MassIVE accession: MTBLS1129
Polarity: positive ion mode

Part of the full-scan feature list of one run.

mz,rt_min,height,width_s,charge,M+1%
209.203,9.00,1.8e4,2,-,-
284.298,9.00,1.6e4,3,-,-
310.314,9.00,6.7e3,2,-,-
280.097,9.00,6.0e3,3,-,-
316.932,9.00,5.3e3,2,-,-
167.995,9.00,5.3e3,2,-,-
149.931,9.02,1.7e4,58,-,-
733.556,9.03,3.8e3,16,1,38
806.564,9.04,4.5e3,31,-,-
147.931,9.04,1.6e4,53,-,-
732.551,9.05,8.6e3,21,-,-
784.580,9.05,9.3e3,23,-,-
754.533,9.06,4.3e3,24,-,-
217.107,9.12,8.8e3,5,-,-
217.104,9.12,8.4e3,5,-,-
758.567,9.15,1.5e4,28,1,43
780.547,9.15,7.8e3,40,1,49
229.139,9.17,6.4e3,6,-,-
270.279,9.19,3.8e3,4,-,-
217.107,9.19,8.1e3,2,-,-
220.023,9.28,4.8e3,4,-,-
229.142,9.30,6.8e3,6,-,-
217.107,9.35,9.1e3,8,-,-
220.023,9.35,5.2e3,8,-,-
217.104,9.37,9.0e3,14,-,-
220.026,9.40,4.8e3,3,-,-
784.587,9.45,3.9e3,3,-,-
429.371,9.46,5.6e3,3,1,33
209.203,9.50,2.0e4,1,-,-
280.099,9.50,6.8e3,2,-,-
141.000,9.50,6.3e3,2,-,-
167.993,9.50,5.6e3,1,-,-
310.313,9.50,5.1e3,2,-,-
147.087,9.50,4.1e3,2,-,-
236.073,9.52,4.1e3,36,-,-
229.142,9.52,7.5e3,12,-,-
229.139,9.56,7.0e3,3,-,-
236.073,9.68,3.8e3,9,-,-
361.231,9.71,3.9e3,3,-,-
429.372,9.74,3.8e3,5,1,37
